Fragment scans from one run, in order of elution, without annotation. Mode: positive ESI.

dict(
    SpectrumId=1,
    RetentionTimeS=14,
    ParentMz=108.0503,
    peaks=[(65.001, 8), (66.007, 2), (67.017, 1), (68.012, 1), (77.004, 2), (77.996, 1), (78.010, 1), (79.020, 2), (80.015, 2), (81.035, 2), (91.021, 1), (92.016, 20), (93.024, 16), (94.029, 2), (96.011, 1), (106.034, 18), (108.050, 100)]
)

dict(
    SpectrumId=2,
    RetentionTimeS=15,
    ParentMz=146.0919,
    peaks=[(62.911, 7), (84.012, 5), (86.026, 33), (87.011, 100), (88.012, 7), (102.870, 5), (105.982, 5), (119.958, 6), (120.961, 11), (121.959, 11), (123.996, 6), (132.053, 5), (132.991, 5), (136.984, 8), (138.977, 5), (144.077, 72), (146.093, 35)]
)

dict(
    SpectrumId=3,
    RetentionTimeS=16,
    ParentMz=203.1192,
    peaks=[(70.029, 8), (88.007, 9), (96.996, 6), (100.977, 2), (108.050, 14), (116.041, 24), (118.991, 3), (130.991, 4), (142.993, 5), (144.040, 2), (154.995, 4), (157.109, 65), (158.112, 5), (160.089, 2), (161.006, 4), (166.995, 2), (173.008, 2), (203.119, 100)]
)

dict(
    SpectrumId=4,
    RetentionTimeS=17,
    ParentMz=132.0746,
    peaks=[(57.023, 3), (69.033, 21), (70.030, 3), (77.006, 4), (84.010, 10), (86.063, 100), (87.066, 4), (91.992, 2), (95.017, 4), (102.016, 3), (103.024, 5), (103.993, 2), (104.027, 2), (105.038, 2), (119.006, 4), (130.037, 5)]
)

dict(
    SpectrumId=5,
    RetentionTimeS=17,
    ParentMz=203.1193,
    peaks=[(70.028, 14), (88.006, 10), (96.996, 9), (98.064, 10), (108.051, 14), (115.025, 10), (116.041, 18), (118.036, 56), (132.053, 12), (142.041, 9), (143.047, 19), (144.054, 19), (146.034, 35), (146.070, 12), (157.109, 65), (158.094, 11), (160.089, 11), (203.119, 100)]
)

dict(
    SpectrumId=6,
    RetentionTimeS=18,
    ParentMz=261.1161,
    peaks=[(84.010, 2), (86.063, 6), (103.023, 5), (107.018, 2), (108.051, 3), (116.042, 10), (120.052, 34), (128.044, 3), (133.999, 2), (136.036, 9), (142.993, 2), (147.026, 3), (157.011, 2), (158.035, 5), (175.023, 2), (200.107, 3), (259.098, 2), (261.116, 100)]
)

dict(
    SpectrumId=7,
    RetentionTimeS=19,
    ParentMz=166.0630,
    peaks=[(77.003, 6), (79.019, 6), (91.021, 10), (93.037, 12), (95.017, 5), (100.977, 3), (102.014, 2), (103.023, 93), (104.027, 8), (105.014, 4), (107.019, 3), (108.051, 3), (118.036, 4), (119.045, 4), (120.052, 100), (121.055, 9), (142.993, 2)]
)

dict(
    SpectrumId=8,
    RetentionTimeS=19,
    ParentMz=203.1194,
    peaks=[(70.028, 10), (88.006, 14), (96.997, 9), (108.050, 23), (116.041, 26), (117.039, 3), (118.036, 12), (130.990, 4), (142.993, 8), (143.050, 6), (144.055, 7), (146.035, 7), (154.997, 6), (157.109, 68), (158.113, 5), (160.091, 6), (185.013, 3), (203.119, 100)]
)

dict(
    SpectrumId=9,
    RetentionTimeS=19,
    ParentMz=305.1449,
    peaks=[(108.050, 2), (128.043, 4), (133.005, 2), (136.035, 20), (137.021, 3), (157.040, 2), (173.008, 2), (175.016, 3), (176.051, 3), (177.041, 2), (225.082, 2), (237.092, 4), (256.089, 2), (273.113, 4), (285.106, 3), (303.124, 6), (303.155, 3), (305.145, 100)]
)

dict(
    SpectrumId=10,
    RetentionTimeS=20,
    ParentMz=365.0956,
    peaks=[(136.035, 11), (137.018, 3), (185.021, 10), (203.033, 100), (204.035, 5), (363.154, 11), (363.189, 32), (365.097, 43)]
)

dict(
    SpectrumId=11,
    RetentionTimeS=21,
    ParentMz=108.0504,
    peaks=[(65.001, 10), (66.008, 2), (67.004, 1), (67.017, 3), (77.003, 1), (77.999, 1), (79.021, 2), (80.015, 4), (89.004, 1), (91.023, 1), (92.017, 13), (93.024, 19), (94.029, 1), (96.011, 1), (106.034, 15), (108.050, 100)]
)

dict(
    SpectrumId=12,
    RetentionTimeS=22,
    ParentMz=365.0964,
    peaks=[(136.035, 17), (137.020, 4), (137.037, 2), (166.062, 5), (185.019, 9), (203.033, 100), (204.038, 6), (363.156, 6), (363.187, 8), (365.096, 39)]
)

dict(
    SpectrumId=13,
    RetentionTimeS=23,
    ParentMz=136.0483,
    peaks=[(65.001, 3), (91.021, 100), (91.992, 4), (92.024, 11), (94.033, 3), (110.005, 4), (119.006, 18)]
)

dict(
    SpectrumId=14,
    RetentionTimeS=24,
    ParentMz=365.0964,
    peaks=[(105.039, 2), (136.034, 14), (137.020, 4), (152.034, 4), (162.103, 4), (185.022, 12), (203.033, 100), (204.038, 8), (363.164, 5), (365.096, 35)]
)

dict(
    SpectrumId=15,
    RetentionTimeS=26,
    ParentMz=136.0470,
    peaks=[(77.004, 5), (81.978, 4), (82.006, 6), (91.021, 80), (91.992, 11), (92.026, 8), (93.025, 10), (94.008, 12), (94.032, 16), (99.994, 4), (107.018, 5), (109.018, 5), (110.007, 12), (110.030, 6), (119.007, 100), (120.010, 9), (121.000, 29), (122.006, 7)]
)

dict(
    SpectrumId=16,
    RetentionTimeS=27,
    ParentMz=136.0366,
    peaks=[(77.002, 6), (77.999, 3), (91.021, 41), (91.992, 24), (92.018, 7), (94.032, 18), (99.994, 3), (107.018, 6), (109.022, 3), (110.005, 5), (110.029, 4), (118.038, 4), (119.007, 100), (121.000, 26), (136.035, 40)]
)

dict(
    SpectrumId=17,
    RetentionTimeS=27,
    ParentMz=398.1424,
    peaks=[(134.018, 2), (136.033, 2), (152.031, 2), (165.000, 3), (182.028, 100), (183.030, 9), (194.029, 4), (231.053, 8), (248.080, 21), (249.082, 3), (266.092, 93), (267.095, 7), (268.088, 4), (283.047, 13), (398.143, 7)]
)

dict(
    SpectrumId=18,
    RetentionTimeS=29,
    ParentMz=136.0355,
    peaks=[(65.001, 9), (81.035, 10), (91.022, 35), (91.991, 24), (92.021, 8), (94.008, 7), (94.032, 18), (95.018, 6), (107.004, 5), (110.005, 21), (110.030, 6), (112.978, 4), (114.975, 5), (117.011, 6), (117.041, 4), (119.006, 100), (120.011, 5), (136.036, 49)]
)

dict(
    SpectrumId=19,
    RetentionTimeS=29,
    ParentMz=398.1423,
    peaks=[(163.058, 13), (182.028, 30), (187.061, 11), (193.063, 15), (201.078, 10), (203.093, 15), (211.075, 100), (212.080, 10), (229.075, 15), (229.111, 22), (247.087, 15), (247.125, 26), (266.092, 26), (283.047, 16), (301.101, 51), (302.103, 13), (319.113, 11), (341.134, 20)]
)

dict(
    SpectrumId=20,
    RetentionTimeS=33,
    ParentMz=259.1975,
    peaks=[(84.010, 13), (97.067, 13), (105.036, 8), (114.037, 43), (114.098, 100), (115.100, 6), (121.038, 5), (136.033, 8), (139.096, 5), (156.123, 22), (168.116, 85), (169.120, 11), (177.022, 9), (179.083, 8), (183.031, 5), (200.146, 9), (210.141, 47), (219.083, 9)]
)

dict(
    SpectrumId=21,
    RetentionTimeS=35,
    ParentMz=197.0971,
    peaks=[(91.021, 46), (93.037, 15), (95.017, 10), (105.039, 69), (106.042, 6), (107.055, 42), (109.036, 8), (115.025, 6), (117.041, 6), (118.048, 7), (119.057, 8), (121.036, 6), (131.058, 11), (133.074, 100), (134.077, 11), (135.090, 15), (161.073, 28), (179.085, 34)]
)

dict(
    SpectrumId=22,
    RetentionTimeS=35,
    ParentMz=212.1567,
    peaks=[(67.016, 4), (91.022, 4), (93.037, 6), (96.048, 4), (105.039, 10), (107.055, 14), (109.070, 4), (110.066, 5), (126.101, 4), (133.074, 19), (135.090, 8), (152.119, 100), (153.122, 6), (161.072, 10), (170.131, 51), (171.131, 4), (179.085, 10), (212.157, 15)]
)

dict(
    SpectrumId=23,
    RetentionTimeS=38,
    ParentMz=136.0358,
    peaks=[(91.021, 27), (92.017, 15), (92.867, 7), (93.039, 6), (94.005, 6), (94.032, 17), (107.017, 8), (110.005, 13), (119.007, 100), (120.008, 5), (132.993, 8), (136.035, 31)]
)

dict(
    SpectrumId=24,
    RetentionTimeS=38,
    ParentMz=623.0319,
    peaks=[(287.934, 4), (289.931, 5), (331.944, 9), (351.950, 7), (353.947, 4), (393.962, 19), (413.971, 11), (415.966, 11), (455.983, 16), (457.978, 4), (475.990, 16), (477.985, 30), (478.983, 4), (540.004, 81), (541.005, 8), (558.016, 27), (623.032, 100)]
)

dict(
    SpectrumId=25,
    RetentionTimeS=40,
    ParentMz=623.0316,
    peaks=[(269.923, 4), (289.930, 5), (331.944, 10), (351.951, 7), (353.946, 4), (373.956, 4), (393.963, 19), (395.958, 4), (413.970, 12), (415.966, 11), (455.983, 17), (457.979, 5), (475.990, 19), (477.985, 31), (540.004, 84), (541.007, 8), (558.016, 29), (623.031, 100)]
)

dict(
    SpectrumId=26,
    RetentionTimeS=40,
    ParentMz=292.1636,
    peaks=[(95.054, 3), (98.065, 2), (105.001, 3), (105.039, 5), (119.006, 2), (131.058, 3), (136.035, 100), (137.020, 8), (137.034, 7), (149.039, 2), (149.072, 3), (152.033, 2), (198.053, 2), (213.058, 3), (215.092, 3), (290.125, 3), (290.255, 38), (292.163, 35)]
)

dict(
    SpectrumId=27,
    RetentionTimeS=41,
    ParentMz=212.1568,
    peaks=[(67.017, 3), (79.019, 2), (81.036, 2), (84.022, 3), (93.037, 3), (96.049, 3), (107.054, 3), (109.071, 8), (110.068, 3), (114.098, 2), (126.100, 6), (135.089, 2), (152.118, 100), (153.121, 7), (170.131, 37), (171.135, 3), (194.144, 2), (212.157, 36)]
)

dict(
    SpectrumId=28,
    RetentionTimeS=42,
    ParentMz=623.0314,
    peaks=[(289.930, 4), (331.943, 8), (351.951, 5), (393.963, 14), (413.971, 9), (415.966, 10), (455.982, 14), (457.977, 4), (475.989, 14), (477.986, 29), (540.003, 76), (541.006, 8), (558.014, 24), (623.031, 100)]
)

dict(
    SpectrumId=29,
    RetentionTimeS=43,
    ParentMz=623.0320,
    peaks=[(269.922, 4), (289.930, 5), (290.915, 4), (331.942, 8), (351.950, 7), (353.947, 4), (393.964, 17), (395.962, 4), (413.971, 11), (415.965, 12), (455.983, 16), (457.978, 5), (475.990, 16), (477.985, 30), (540.004, 76), (541.007, 8), (558.016, 24), (623.032, 100)]
)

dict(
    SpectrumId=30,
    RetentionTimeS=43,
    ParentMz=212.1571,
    peaks=[(70.030, 3), (79.019, 3), (81.036, 3), (82.031, 5), (93.037, 5), (96.047, 3), (109.071, 8), (114.098, 4), (124.082, 4), (126.099, 4), (150.029, 3), (152.119, 100), (153.126, 5), (168.126, 5), (170.131, 37), (171.135, 3), (193.030, 3), (212.157, 30)]
)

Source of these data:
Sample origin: Rivulariaceae (cyanobacteria)
MS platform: maXis
Preparation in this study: Cyanobacteria extracts and SPE fractions; UltiMate 3000 UPLC, Kinetex 1.7 um C18 column (50x2.1 mm), maXis Impact HD Q-TOF, ESI.
Method: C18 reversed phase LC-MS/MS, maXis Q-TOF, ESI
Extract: crude extract
Title: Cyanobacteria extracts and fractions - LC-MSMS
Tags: Rivulariaceae, Cyanobacteria
